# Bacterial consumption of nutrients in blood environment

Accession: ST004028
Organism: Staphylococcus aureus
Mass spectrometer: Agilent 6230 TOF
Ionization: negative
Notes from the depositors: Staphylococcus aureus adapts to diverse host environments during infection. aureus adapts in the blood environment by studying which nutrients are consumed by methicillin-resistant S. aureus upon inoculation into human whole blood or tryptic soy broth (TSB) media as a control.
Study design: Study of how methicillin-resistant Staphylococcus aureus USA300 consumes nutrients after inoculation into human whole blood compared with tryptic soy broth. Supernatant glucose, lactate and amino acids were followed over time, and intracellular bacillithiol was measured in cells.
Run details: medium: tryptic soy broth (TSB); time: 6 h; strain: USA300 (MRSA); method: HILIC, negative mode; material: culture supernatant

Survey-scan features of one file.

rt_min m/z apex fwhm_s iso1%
12.06 242.942 1.0e4 16 -
12.06 126.880 1.0e4 12 -
12.08 187.860 9.6e3 31 -
12.08 868.416 6.7e3 14 -
12.09 402.198 3.3e4 17 22
12.09 761.407 1.0e4 17 -
12.09 240.854 9.8e3 37 -
12.11 519.268 1.8e4 15 36
12.11 541.252 1.4e4 14 38
12.11 858.388 1.3e4 13 50
12.11 551.279 1.2e4 13 -
12.11 442.183 8.8e3 16 35
12.11 166.924 6.1e3 20 -
12.13 384.224 4.3e4 13 18
12.13 800.429 2.2e4 12 44
12.13 498.215 1.2e4 12 -
12.13 647.334 9.9e3 12 -
12.13 721.386 7.9e3 18 -
12.13 452.212 7.4e3 12 -
12.13 520.199 6.9e3 11 -
12.13 622.321 6.7e3 15 -
12.13 597.283 5.8e3 4 -
12.14 420.200 2.9e4 14 28
12.14 836.413 1.1e4 13 47
12.14 385.225 9.2e3 16 -
12.14 606.283 9.1e3 37 44
12.14 748.312 8.4e3 8 55
12.16 995.493 1.8e4 11 66
12.16 581.278 1.1e4 16 41
12.16 521.263 6.8e3 16 -
12.16 325.128 5.7e3 12 -
12.18 523.323 4.8e4 12 28
12.18 237.983 4.5e4 45 11
12.18 559.300 2.2e4 13 34
12.18 637.315 8.1e3 15 48
12.18 591.309 7.8e3 13 -
12.18 339.143 7.8e3 16 -
12.18 849.357 7.2e3 7 -
12.19 502.225 8.3e3 9 -
12.21 295.110 1.6e4 11 20
